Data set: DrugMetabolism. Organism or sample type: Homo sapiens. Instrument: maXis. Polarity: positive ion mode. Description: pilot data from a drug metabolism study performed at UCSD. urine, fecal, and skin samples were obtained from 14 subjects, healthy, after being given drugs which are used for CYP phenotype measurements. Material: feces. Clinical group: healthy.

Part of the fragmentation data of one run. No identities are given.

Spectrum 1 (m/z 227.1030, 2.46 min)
96.0750 8
121.0960 5
123.1161 5
126.1043 6
136.0937 6
147.0812 7
153.0895 7
167.0778 9
181.1238 5
186.9492 6
192.0963 10
196.1150 6
204.0393 9
204.9560 5
205.0855 12
211.0587 6
212.0975 6
227.1028 100

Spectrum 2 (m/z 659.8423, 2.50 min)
84.0389 19
101.0656 24
147.0614 31
187.1074 31
344.1455 19
359.1085 19
362.1945 26
481.2352 19
530.2518 42
537.2772 33
550.7692 19
586.8082 20
587.3111 29
643.3278 30
656.2335 21
657.2215 29
657.3074 37
659.8417 100

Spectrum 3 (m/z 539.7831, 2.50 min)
84.0747 56
129.0980 43
130.0474 43
136.0734 42
147.0760 63
180.1039 61
196.0777 41
280.0978 42
452.1937 46
460.1994 42
522.3089 89
523.2686 55
523.3085 69
537.1616 100
537.2277 72
537.2589 81
538.2168 63
538.2539 67

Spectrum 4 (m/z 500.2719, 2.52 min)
86.0914 16
116.0664 12
120.0774 14
173.0552 10
215.1372 27
249.1592 10
258.1450 20
286.1432 59
287.1397 11
357.2079 14
385.2094 100
386.2031 10
389.1660 11
497.1955 18
497.2399 35
498.2125 14
498.2425 21
498.2743 16

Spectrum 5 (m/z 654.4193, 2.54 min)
147.0734 3
171.1458 2
187.1432 4
213.1579 17
215.1370 3
244.1277 100
245.1289 12
312.2269 29
313.2332 4
337.1043 27
337.1540 3
338.1057 8
343.1975 8
383.3028 4
411.2992 16
412.3009 5
652.1841 3
654.4198 61

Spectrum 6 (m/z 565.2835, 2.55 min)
181.0451 2
181.0995 2
225.1197 1
249.0710 3
249.0936 1
287.1338 1
337.1059 10
338.1086 3
388.0822 1
392.1312 1
443.2936 2
475.2634 2
562.2429 1
562.2866 1
563.1450 4
563.2440 2
563.3022 1
565.2829 100

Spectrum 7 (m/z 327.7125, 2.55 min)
86.0936 17
125.0556 20
130.0464 9
147.0727 10
185.1639 27
192.1512 13
213.1626 45
214.1590 9
227.0979 14
244.1280 100
245.1342 15
293.1807 9
296.6935 9
301.1298 11
312.2276 59
313.2307 13
326.1765 14
327.7136 9

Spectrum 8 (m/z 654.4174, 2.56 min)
185.1598 6
187.1462 6
213.1600 29
214.1659 4
215.1641 3
244.1289 100
245.1314 24
312.2315 25
313.2300 6
337.1033 54
338.1096 10
343.2002 5
411.2989 21
412.3003 7
442.1811 3
651.2614 3
652.1722 3
654.4207 58

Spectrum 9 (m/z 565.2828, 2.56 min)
132.0994 2
206.0778 3
213.1154 3
226.1517 3
249.0679 3
267.1663 3
337.1035 14
338.1046 3
356.1372 2
388.1159 2
443.2866 5
455.1811 2
520.2753 2
557.2205 3
562.2233 4
562.2950 4
563.1393 6
565.2831 100

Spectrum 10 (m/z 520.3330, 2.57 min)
89.0560 19
116.0688 8
133.0823 39
135.1031 7
177.1112 44
221.1387 7
265.1564 9
309.1842 9
337.0949 11
371.2244 7
431.1497 6
502.1723 6
503.3058 100
504.3073 21
505.3135 6
518.2549 8
518.2910 8
520.3339 75

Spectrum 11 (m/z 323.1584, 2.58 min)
124.0721 15
136.0734 8
138.0978 5
150.0529 4
164.0674 50
165.0725 7
179.1215 4
182.0785 100
183.0805 14
184.0846 3
258.1083 3
261.1166 4
266.1521 5
268.1175 3
269.1063 3
274.1157 3
303.1514 3
323.1583 6

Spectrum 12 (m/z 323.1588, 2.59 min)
86.0914 5
122.0684 4
124.0724 20
136.0727 8
164.0692 37
181.0497 4
182.0804 100
183.0815 11
197.1047 4
210.0480 4
225.0560 4
251.1447 4
251.1964 4
269.1090 4
306.1658 4
307.1408 4
321.1310 4
321.1855 5

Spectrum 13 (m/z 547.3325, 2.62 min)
89.0546 78
133.0825 91
175.0945 10
177.1088 68
201.1112 6
221.1339 21
229.1593 6
265.1609 9
309.1923 10
337.0968 7
337.1176 8
353.2149 12
397.2421 7
527.1813 7
544.3329 6
545.1890 16
545.2486 7
547.3344 100

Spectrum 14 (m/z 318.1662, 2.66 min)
130.0652 16
132.0793 10
144.0781 14
149.0580 15
150.0605 23
159.0901 47
190.0898 10
224.1161 10
261.0821 13
291.1340 15
298.1421 10
300.1013 10
301.1085 21
301.1549 28
302.1605 10
305.1119 10
316.1999 13
318.1646 100

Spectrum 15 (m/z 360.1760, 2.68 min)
107.0675 4
163.0701 5
180.0942 4
181.1711 4
196.1072 4
237.0775 3
256.1851 3
281.0683 3
286.1179 3
288.0944 3
312.1412 4
340.2083 3
343.1761 3
350.1822 5
357.6694 3
358.1821 11
358.2509 4
360.1758 100

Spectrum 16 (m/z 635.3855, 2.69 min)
89.0548 45
133.0835 100
134.0851 12
177.1100 44
180.0966 8
221.1396 23
299.1173 8
305.1681 8
307.1443 8
308.1528 13
323.1489 8
337.0968 10
348.1562 8
397.2503 10
495.5897 8
591.3516 9
633.2482 9
635.3871 90

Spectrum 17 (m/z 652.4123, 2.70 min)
89.0589 9
133.0822 14
177.1140 6
187.1165 7
266.1055 6
267.1575 9
337.1052 100
338.1110 22
339.1121 10
353.1830 6
408.1447 6
518.1598 8
635.3798 28
636.3836 11
637.2588 7
649.2242 9
650.2454 9
652.4185 70

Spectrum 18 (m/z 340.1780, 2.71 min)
155.0631 5
163.0733 17
171.0813 7
173.0939 6
183.1005 6
187.0690 6
188.0400 7
239.0383 6
242.1042 5
256.0976 6
258.0189 7
290.1113 6
299.2138 6
306.0980 6
321.0850 7
325.1432 7
338.1062 41
340.1765 100

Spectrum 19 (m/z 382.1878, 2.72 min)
144.0723 3
150.0935 3
159.9789 3
161.0595 3
166.0643 3
199.0971 3
203.0614 4
253.1454 4
259.1132 3
307.0666 3
321.2103 3
339.1049 4
363.1713 3
364.1105 3
375.2238 4
379.6779 9
380.1887 6
382.1863 100

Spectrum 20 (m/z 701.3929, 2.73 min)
120.0789 1
141.0634 1
180.0993 1
204.0946 1
303.1638 1
311.1306 1
580.3257 1
681.4210 1
697.3588 1
698.3148 1
698.3667 2
698.4493 1
699.2242 1
699.3005 1
699.3608 1
699.3903 1
699.7672 1
701.3922 100

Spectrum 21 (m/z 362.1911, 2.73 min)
102.0657 2
111.0689 2
120.0787 3
136.0672 2
163.0735 7
164.0765 3
166.0836 3
180.0961 3
221.1268 3
227.1105 2
235.1244 2
293.2020 2
333.1383 3
344.1404 3
359.6811 4
360.1469 3
360.1890 5
362.1904 100

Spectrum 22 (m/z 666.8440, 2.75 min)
182.0836 16
187.1021 11
217.1145 100
218.1241 14
268.1569 10
288.1692 10
315.1217 10
317.0630 12
320.1463 10
455.7719 15
473.7263 10
509.2589 12
509.7671 14
558.7988 20
559.2874 11
663.3192 10
664.2453 15
665.2710 11

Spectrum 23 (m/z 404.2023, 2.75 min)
86.0953 3
116.0659 3
132.0981 6
198.1089 4
218.0836 3
260.1226 3
263.1119 5
274.1411 4
341.1245 3
345.1093 5
358.1609 4
384.1515 4
385.0882 6
385.1624 3
393.6984 4
401.6927 4
402.2014 4
404.1998 100

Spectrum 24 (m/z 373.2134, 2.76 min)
87.0381 12
89.0541 100
122.0696 12
133.0825 86
144.0748 82
166.0855 57
177.1106 44
188.0699 12
188.0990 48
210.1141 45
221.1381 21
290.1126 13
299.2443 12
303.1366 13
319.7661 12
371.1324 15
371.1620 13
371.1993 16

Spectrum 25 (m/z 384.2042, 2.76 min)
81.0302 2
89.0554 3
133.0739 2
144.0727 3
166.0860 2
183.0966 2
206.0516 2
217.1261 2
247.1052 2
254.1180 2
303.1901 2
325.0648 2
360.6809 2
368.1901 2
381.6860 3
382.1627 3
382.1951 6
384.2042 100

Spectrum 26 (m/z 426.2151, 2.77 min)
89.0549 2
124.0675 2
133.0834 4
168.1057 1
180.0988 15
195.0654 2
303.1714 34
304.1722 7
305.1760 1
408.2481 2
415.2258 5
415.7256 2
423.7070 4
424.1320 2
424.1856 6
424.2427 2
424.7115 2
426.2138 100

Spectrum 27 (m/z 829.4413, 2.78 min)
137.0555 4
197.0913 3
257.0950 3
308.0877 3
338.1872 3
347.0612 3
424.2161 3
439.1457 3
473.1333 3
554.2225 3
592.3531 3
595.2319 3
617.3354 3
788.3385 3
808.4700 4
821.4940 3
827.8466 3
829.4406 100

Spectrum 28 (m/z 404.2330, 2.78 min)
87.0410 48
89.0549 66
133.0814 100
144.0751 44
145.0867 29
155.1105 23
166.0864 64
167.0799 29
175.0851 27
177.1110 45
195.1235 32
221.1364 30
232.1360 26
265.1728 35
279.1391 23
389.1725 23
395.7313 23
402.1638 25

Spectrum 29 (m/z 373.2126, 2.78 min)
89.0543 23
107.0796 8
135.1161 15
157.1235 8
166.0891 10
175.1510 17
181.0848 8
192.0619 11
193.1605 9
209.0574 10
211.1683 100
212.1736 23
253.0536 13
271.1207 8
276.1653 8
320.1260 9
331.1066 9
371.1140 9

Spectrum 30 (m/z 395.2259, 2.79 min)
86.0911 12
89.0545 97
102.0656 16
122.0588 12
133.0825 93
137.0563 15
144.0723 100
155.0942 17
166.0878 57
177.1116 44
188.1026 95
210.1141 27
221.1382 30
232.1335 15
271.1189 36
272.1269 45
273.1328 16
393.1983 20

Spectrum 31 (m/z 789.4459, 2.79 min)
159.0892 2
354.1393 2
371.2196 2
445.1898 3
446.1830 2
546.7092 2
618.1835 2
674.7661 2
697.7859 3
698.7855 2
731.8198 2
733.7665 2
785.4236 4
785.4991 2
786.3975 2
786.5016 2
787.2892 3
789.4460 100

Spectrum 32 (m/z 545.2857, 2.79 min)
87.0390 7
89.0552 14
95.0442 5
111.0402 5
133.0822 29
239.1527 7
250.1461 5
331.1783 5
337.0970 6
351.1971 6
534.2928 6
534.7968 11
542.2805 24
542.7710 20
543.1758 10
543.2703 5
543.3015 6
545.2824 100

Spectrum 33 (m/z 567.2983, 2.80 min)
89.0573 5
118.0827 5
133.0822 5
177.1078 5
201.1170 4
227.0981 5
295.1464 4
314.2076 4
356.1475 5
370.6672 5
420.1988 4
473.2231 6
556.3121 6
564.2913 26
564.7877 17
565.1983 4
565.2927 8
567.2981 100

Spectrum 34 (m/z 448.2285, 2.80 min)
89.0567 6
177.1124 3
217.1366 3
261.0744 3
262.0833 3
282.1276 4
284.6874 3
308.1117 5
312.1021 3
327.0884 3
327.1586 3
333.0786 3
357.1484 3
435.2231 4
445.2095 6
445.7233 6
446.1902 8
448.2266 100

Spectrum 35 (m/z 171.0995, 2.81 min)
83.0790 21
84.0841 6
93.0650 10
97.0971 94
101.0925 7
107.0826 6
125.0932 100
126.0947 9
135.0753 15
143.1032 6
153.0199 5
160.0689 5

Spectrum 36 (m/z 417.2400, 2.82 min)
87.0367 11
89.0551 100
133.0819 69
144.0746 47
166.0869 89
177.1103 46
188.1002 39
199.1091 10
210.1153 34
263.0781 23
265.1614 9
293.1515 9
303.1859 10
335.1356 9
399.7156 9
415.1672 33
415.2118 9
417.2393 31

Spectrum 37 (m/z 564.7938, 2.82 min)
87.0384 39
89.0547 92
118.0819 38
133.0831 98
177.1115 100
183.0852 36
201.1191 47
229.1134 47
243.1216 56
267.1453 61
295.1425 67
337.1128 41
370.6720 71
395.1784 38
441.7229 41
473.2186 38
556.8087 48
564.7983 77

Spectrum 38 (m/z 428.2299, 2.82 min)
89.0565 3
144.0795 3
166.0828 3
180.1033 3
188.1016 4
246.7809 2
292.1325 2
357.2192 2
368.1524 2
382.1346 2
384.2093 2
403.1294 2
425.2304 5
425.7235 6
426.1585 3
426.2332 7
426.2785 2
428.2314 100

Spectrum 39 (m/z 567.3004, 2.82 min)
89.0564 15
120.0755 10
133.0830 26
173.1263 8
177.1084 9
199.0965 9
201.1223 13
267.1506 15
283.1750 7
295.1455 18
337.0984 7
370.6756 15
394.2116 14
473.2259 14
564.2911 16
564.7941 16
565.2958 9
567.2989 100

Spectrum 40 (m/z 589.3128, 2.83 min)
89.0545 3
133.0837 6
177.1104 4
217.1150 3
239.1597 2
243.1235 2
261.1293 2
283.1741 2
303.1664 2
349.1797 2
578.3194 5
578.8229 5
586.2383 3
586.3010 20
586.3674 2
586.8054 17
587.3065 5
589.3110 100

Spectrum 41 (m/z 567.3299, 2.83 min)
89.0555 95
126.0507 27
133.0820 100
177.1144 31
235.1069 31
267.1475 42
271.1350 45
283.1772 42
295.1456 91
296.1441 29
370.6740 26
371.1658 39
371.2242 29
394.1974 30
457.1999 31
473.2217 53
556.3014 31
564.2847 57

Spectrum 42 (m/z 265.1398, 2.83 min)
109.0938 2
139.0730 2
155.0841 3
171.0920 3
172.9952 4
176.0769 3
204.0977 2
209.1164 2
212.0409 2
218.1719 2
220.0596 3
224.0863 5
233.0378 3
241.1475 4
249.1471 8
252.1175 3
255.1595 2
265.1397 100

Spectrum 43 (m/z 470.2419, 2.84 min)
89.0557 6
144.0744 10
180.1031 5
194.1552 5
261.1138 6
306.0777 4
346.1652 9
348.1678 5
431.2483 5
436.1639 5
439.2418 5
459.7409 5
467.2318 12
467.2654 14
467.7334 8
468.2260 12
468.3049 16
470.2406 100

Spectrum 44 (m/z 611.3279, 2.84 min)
89.0569 3
133.0830 3
177.1093 2
243.1226 1
287.1420 1
305.1562 1
343.1686 2
344.1662 2
349.1831 2
371.1935 2
600.3302 8
600.8365 5
601.3405 4
608.3195 28
608.8219 16
609.3187 9
609.8143 1
611.3254 100

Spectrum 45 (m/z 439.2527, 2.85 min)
89.0545 100
133.0831 65
144.0735 81
166.0866 78
177.1092 34
188.1017 37
210.1162 34
221.1357 19
227.1210 14
243.1491 17
254.1378 16
305.1658 11
322.2841 13
404.1891 15
420.1520 14
428.2610 11
437.2328 28
439.2559 25

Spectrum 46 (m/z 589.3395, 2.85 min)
87.0393 24
89.0556 59
113.0565 15
133.0813 100
151.0955 14
177.1108 36
178.1112 16
181.0845 13
195.1215 18
239.1441 16
327.2006 16
331.1763 15
337.1007 13
463.2375 13
578.3329 16
586.3007 43
586.7934 26
587.2439 14

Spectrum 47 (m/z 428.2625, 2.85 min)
80.0515 18
89.0553 100
102.0656 14
133.0812 83
134.0851 11
155.0955 28
168.1036 19
177.1115 51
180.0975 19
204.1388 13
208.1230 15
219.1270 12
221.1417 16
303.1390 12
305.1916 14
370.6926 13
380.1158 12
426.2046 22

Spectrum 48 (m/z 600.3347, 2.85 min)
89.0547 76
90.0593 17
133.0826 66
175.0999 16
177.1101 18
217.1079 22
251.1205 17
261.1240 32
337.1115 35
393.2029 32
437.2566 24
483.2179 16
547.2816 15
589.3411 18
597.2236 21
597.8633 25
598.3599 18
600.3340 100

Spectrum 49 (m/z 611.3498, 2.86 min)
87.0392 14
89.0551 77
131.0692 13
133.0825 100
177.1097 53
195.1183 25
206.1101 14
221.1366 15
243.1228 14
261.1320 19
283.1721 22
287.1497 17
316.1815 14
600.8292 25
608.3171 95
608.8165 52
609.2437 11
609.3264 39

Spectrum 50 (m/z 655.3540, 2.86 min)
89.0549 3
133.0833 6
177.1074 5
300.1594 3
331.1970 4
337.1059 6
338.1098 11
354.1989 3
481.8685 3
635.3039 3
644.3641 5
644.8516 8
645.3656 4
652.2550 4
652.3444 23
652.8312 12
653.3296 7
655.3515 100

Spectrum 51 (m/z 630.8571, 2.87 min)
87.0407 54
89.0553 62
131.0634 20
133.0836 55
221.1415 22
287.1471 40
331.1523 23
331.1757 25
337.1016 20
343.1676 38
375.1936 20
419.2220 20
437.2386 22
609.3118 22
622.3448 98
622.8444 100
623.3554 47
629.2584 51

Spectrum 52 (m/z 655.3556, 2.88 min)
89.0578 4
133.0816 7
177.1094 5
305.1517 2
331.2013 3
337.0996 3
338.1142 2
339.1091 2
393.2063 2
419.2223 2
437.2362 2
630.3345 2
644.3557 6
644.8660 3
652.3448 24
652.8451 12
653.3422 9
655.3509 100

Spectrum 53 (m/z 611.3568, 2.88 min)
87.0412 35
89.0551 100
133.0813 92
139.0683 25
175.0956 29
177.1104 51
213.1584 28
243.1225 33
261.1387 21
283.1759 55
287.1472 24
331.1725 29
337.1090 30
345.1783 20
591.3098 20
608.2713 33
608.3176 89
609.3253 71

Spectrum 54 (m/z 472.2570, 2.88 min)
87.0385 3
89.0553 7
133.0843 3
147.1122 4
166.0872 5
177.1076 5
210.0862 3
229.1473 5
347.1713 12
388.1510 4
452.1814 4
461.2615 4
469.2433 12
469.7415 5
470.1715 4
470.2433 6
470.2811 5
472.2578 100

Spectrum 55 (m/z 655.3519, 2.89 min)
89.0556 4
133.0812 4
177.1082 4
221.1355 2
243.1173 2
283.1738 2
331.1982 2
337.1031 3
338.1077 2
437.2355 2
481.2616 2
644.3591 9
644.8563 5
645.3642 2
652.3407 21
652.8448 15
653.3466 7
655.3513 100

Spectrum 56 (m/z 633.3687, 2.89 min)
89.0554 41
133.0819 100
155.0684 20
177.1096 62
221.1387 18
239.1465 27
283.1746 17
316.1764 15
327.1998 18
331.1775 22
343.1709 23
371.2282 16
375.2120 14
419.2257 18
459.2750 14
630.3230 59
630.8278 54
631.3331 27

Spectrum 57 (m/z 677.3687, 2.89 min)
89.0549 4
133.0824 8
177.1100 3
217.1035 2
243.1210 2
261.1346 2
287.1518 2
349.1783 2
375.1950 1
481.2733 2
666.3696 7
667.3721 2
674.3026 2
674.3541 15
674.8585 14
675.3658 8
675.8622 2
677.3638 100

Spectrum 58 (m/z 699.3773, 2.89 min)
89.0548 7
133.0835 6
166.0901 2
287.1486 3
337.1051 4
437.2201 4
481.2526 3
552.1614 3
596.3345 2
677.3610 3
688.4028 4
688.8843 4
689.3710 2
696.3677 18
696.8765 17
697.3921 8
697.8679 4
699.3782 100

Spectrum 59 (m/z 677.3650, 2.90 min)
89.0545 4
133.0838 3
177.1100 4
219.1225 1
283.1711 1
305.1566 1
337.1012 2
365.1373 3
437.2387 2
481.2651 1
666.3721 8
666.8735 7
667.3715 3
667.8724 1
674.3558 17
674.8628 10
675.3672 7
677.3636 100

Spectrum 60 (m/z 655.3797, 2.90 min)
87.0387 24
89.0559 88
133.0832 93
134.0869 31
177.1114 47
195.1228 24
221.1383 24
243.1159 21
287.1530 36
303.1708 26
331.1991 24
337.1038 42
338.1039 33
463.2532 23
644.8687 20
652.3395 65
652.8492 100
653.3801 22

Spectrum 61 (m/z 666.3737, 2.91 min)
89.0553 92
131.0667 25
133.0832 75
134.0869 36
177.1095 55
199.0972 31
221.1410 24
287.1531 46
305.1500 39
337.1049 27
349.1824 35
393.2074 43
437.2404 68
481.2616 67
525.2966 36
655.8801 32
663.3745 27
666.3724 100

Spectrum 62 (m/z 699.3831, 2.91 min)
87.0397 3
89.0543 5
133.0832 11
177.1091 6
210.1140 2
303.1725 2
305.1620 2
349.1870 2
459.2761 2
481.2631 2
688.3912 10
688.8915 5
696.3672 16
696.8690 12
697.2616 2
697.3760 7
697.8669 6
699.3770 100

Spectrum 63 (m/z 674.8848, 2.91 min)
89.0556 23
131.0628 13
133.0825 100
134.0855 13
177.1117 27
221.1399 16
239.1496 22
261.1253 15
303.1712 18
331.1786 16
349.1800 21
507.2741 13
655.3851 17
666.3746 62
666.8750 36
667.3835 29
671.3253 13
672.2485 15

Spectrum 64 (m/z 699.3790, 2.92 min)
89.0559 5
133.0832 5
134.0868 2
177.1089 3
180.1006 1
221.1375 2
283.1767 1
349.1830 1
371.2277 1
525.2936 2
666.3716 1
688.3841 9
688.8826 7
689.3842 3
696.3669 19
696.8780 14
697.3725 9
699.3772 100

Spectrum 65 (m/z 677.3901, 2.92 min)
87.0402 15
89.0546 49
133.0818 100
155.0674 15
177.1100 56
199.0974 14
221.1377 16
239.1480 15
283.1775 20
303.1730 14
327.2066 24
365.1335 13
371.2278 13
666.3720 19
666.8745 17
674.3560 77
674.8627 53
675.3579 23

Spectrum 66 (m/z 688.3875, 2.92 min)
89.0556 58
133.0813 77
177.1094 54
217.1004 24
261.1313 23
262.1390 21
305.1613 38
319.1635 25
393.2117 49
419.2230 24
437.2352 24
481.2604 38
525.2768 21
613.3359 24
666.3742 23
677.8898 32
686.3598 22
688.3885 100

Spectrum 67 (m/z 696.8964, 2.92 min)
87.0376 17
89.0549 16
133.0812 51
177.1091 46
195.1219 30
239.1457 28
283.1735 20
287.1466 20
303.1726 16
331.1700 16
349.1859 26
375.1951 24
419.2186 19
463.2545 23
481.2614 35
525.2892 18
688.3820 100
688.8877 37

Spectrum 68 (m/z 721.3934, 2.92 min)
85.0262 2
89.0549 2
133.0836 7
177.1093 9
331.1780 2
349.1786 2
481.2656 3
507.2857 2
607.2828 2
679.3700 3
710.4013 7
710.9077 7
711.4093 2
718.3795 28
718.8838 17
719.3920 9
719.8877 3
721.3881 100

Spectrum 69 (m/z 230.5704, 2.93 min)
105.0300 100
106.0305 4
145.0146 17
149.0563 30
150.0596 12
151.0612 4
160.9875 29
161.9937 6
163.0257 25
178.9990 70
180.0053 5
181.0354 9
197.0112 46
198.0201 5
207.0536 26
215.0213 34
216.0231 5
225.0598 13

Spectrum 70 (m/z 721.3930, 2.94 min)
89.0542 4
133.0840 7
134.0861 1
177.1097 4
233.0727 2
239.1568 1
265.1616 1
371.2252 1
415.2560 2
481.2652 2
511.1351 1
569.3104 2
710.3985 4
710.8940 2
718.3804 16
718.8850 11
719.3843 9
721.3908 100

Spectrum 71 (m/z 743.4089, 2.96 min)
89.0553 6
133.0834 12
134.0870 3
177.1093 7
221.1324 3
265.1627 3
331.1684 3
437.2403 2
481.2643 3
525.2850 3
533.1730 3
569.3099 3
732.4128 6
732.9159 5
740.3964 15
740.8995 17
741.4121 10
743.4048 100

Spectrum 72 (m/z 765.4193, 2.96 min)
177.1109 4
343.1642 14
344.1700 3
519.1962 38
520.2025 12
589.3007 4
591.3239 7
592.3192 3
642.2616 4
754.4318 7
754.9278 7
762.4093 18
762.9163 14
763.3222 5
763.4265 11
763.4964 3
763.9028 3
765.4172 100

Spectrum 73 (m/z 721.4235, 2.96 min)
89.0548 54
133.0824 100
175.0962 18
177.1101 71
221.1359 19
327.1979 19
332.1831 18
437.2350 20
475.2037 27
536.3195 22
701.3896 18
710.4037 28
711.4114 22
718.2374 27
718.3807 84
718.8992 55
719.3761 23
719.4188 26

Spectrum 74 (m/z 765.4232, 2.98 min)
89.0551 6
133.0827 19
177.1103 5
331.1799 4
343.1648 20
519.1968 24
520.1987 9
589.3022 4
591.3145 12
592.3237 5
754.4235 6
754.9230 5
755.9379 4
762.4048 8
762.9034 12
763.2916 5
763.4088 9
765.4157 100
